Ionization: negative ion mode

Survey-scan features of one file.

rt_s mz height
295 677.137 3.5e3
295 427.106 5.9e2
295 730.059 4.3e2
295 731.064 3.6e2
295 517.141 2.6e2
295 222.056 2.5e2
295 401.130 1.9e2
295 445.120 1.3e2
295 728.076 1.2e2
295 649.182 1.2e2
295 1070.135 1.1e2
295 338.068 1.0e2
295 665.144 1.0e2
295 695.156 9.9e1
295 178.065 8.2e1
295 807.322 7.9e1
295 207.030 6.8e1
295 1041.206 6.7e1
295 562.129 6.3e1
295 116.929 5.6e1
295 342.110 5.2e1
295 163.041 1.1e2
295 695.146 1.1e2
295 456.002 8.0e1
295 562.135 5.7e1
296 395.005 6.0e1
296 455.042 5.3e1
297 351.163 6.0e1
297 137.012 4.7e1
297 492.068 7.5e2
298 653.178 9.6e1
298 518.148 4.7e1
299 533.172 7.8e1
299 133.014 9.3e2
299 164.046 6.9e2
299 735.084 1.4e2
299 420.992 9.4e1
299 526.007 7.3e1
299 421.997 6.6e1
299 134.021 6.4e1
299 225.071 6.3e1
299 463.941 6.2e1
300 819.246 1.5e2
300 526.015 6.3e1
300 187.945 5.0e1
301 494.087 2.6e2
303 357.141 1.6e2
303 753.236 5.2e1
304 519.195 8.7e1
305 389.133 5.8e1
306 207.032 9.9e1
308 416.113 9.0e1
308 514.121 8.1e1
309 415.199 9.4e1
311 450.096 2.1e2
315 121.031 4.7e1
317 464.090 1.2e3
317 561.016 1.7e2
317 925.212 4.7e1
317 462.077 3.9e3
317 463.096 1.2e3
317 465.102 2.3e2
317 137.012 4.8e1
318 478.089 1.2e3
319 419.140 7.5e1
321 821.338 9.5e1
321 821.328 1.0e2
322 837.330 9.6e1
325 500.159 7.8e1
326 736.097 1.4e2
326 693.104 4.7e1
326 591.172 2.5e3
326 690.099 1.0e2
332 508.104 1.2e2
340 225.116 6.6e1
342 508.107 6.2e1
343 508.102 6.2e1
343 543.181 5.5e1
345 591.172 2.0e3
345 775.326 5.1e1
346 367.108 1.0e2
346 691.105 7.5e1
349 116.927 5.5e1
351 464.111 2.4e2
356 521.343 4.8e1
359 835.347 4.9e1
360 476.090 4.3e3
360 477.107 1.5e3
360 478.108 1.4e3
360 493.112 3.4e2
360 479.118 2.4e2
360 575.031 2.2e2
360 480.113 1.3e2
360 953.236 7.3e1
360 577.027 6.4e1
360 547.035 5.1e1
360 591.034 4.8e1
361 591.027 4.8e1
362 492.105 1.4e3
362 494.107 2.6e2
369 137.012 4.8e1
371 591.178 3.1e2
373 592.179 1.0e2
377 519.323 9.0e1
480 563.110 4.7e1
504 116.929 1.2e2
537 531.103 4.7e1
539 530.096 1.4e2
633 115.920 4.9e1
643 115.922 5.6e1
654 115.921 5.3e1
682 265.148 4.8e1
691 265.152 5.8e1
702 115.922 6.7e1
743 115.922 7.1e1
761 100.934 4.6e1
764 311.170 4.9e1
767 485.287 5.3e1
769 311.173 5.7e1
777 311.177 5.4e1
788 485.288 6.9e1
790 485.294 6.3e1
798 100.932 4.9e1
813 100.933 5.5e1
853 325.187 4.6e1
858 325.190 4.8e1
873 117.929 4.8e1
879 325.190 5.1e1
888 405.276 6.3e1
899 325.193 4.8e1
904 405.275 8.5e1
912 199.854 7.2e1
912 134.897 9.3e1
914 395.265 5.6e1
915 116.926 3.7e2
916 136.895 4.6e1
923 125.931 4.6e1
929 199.854 9.2e1
931 200.859 8.1e1
931 216.857 5.8e1
932 200.862 7.7e1
935 199.857 8.7e1
939 117.928 8.5e1
942 200.862 9.1e1
943 405.273 1.5e2
948 199.854 9.8e1
948 101.933 5.1e1
949 355.166 6.2e1
950 355.161 5.6e1
956 406.278 4.9e1
958 467.322 1.6e2
963 112.987 7.3e1
967 200.861 1.2e2
971 405.274 1.4e2
972 136.893 4.7e1
973 481.337 5.7e1
978 683.515 2.4e2
978 199.854 8.2e1
978 741.435 5.5e1
982 572.438 3.3e2
984 406.278 4.9e1
986 423.328 7.1e1
987 495.319 2.1e2
990 405.276 1.4e2
992 523.349 7.7e1
992 613.477 4.7e1
995 451.325 9.1e2
997 713.486 5.3e1
999 683.518 5.1e1
1000 405.274 1.3e2
1002 136.893 4.8e1
1006 683.509 4.8e1
1008 199.852 5.8e1
1009 199.857 5.4e1
1010 806.637 5.2e1
1015 437.347 4.9e2
1019 791.507 2.0e2
1022 495.353 1.3e2
1022 100.933 2.7e2
1022 112.987 1.4e2
1023 465.338 1.6e3
1024 200.860 1.3e2
1024 234.826 7.4e1
1025 479.326 2.4e2
1025 218.829 5.8e1
1025 406.281 4.8e1
1026 697.523 6.3e1
1029 234.821 6.1e1
1029 481.338 4.1e2
1030 805.632 8.2e1
1031 451.361 6.0e2
1032 199.854 1.0e2
1032 234.826 6.4e1
1034 806.634 5.7e1
1036 669.532 2.2e2
1036 479.355 1.4e2
1036 144.925 6.7e1
1036 117.927 6.2e1
1037 466.350 4.8e1
1038 451.350 1.1e2
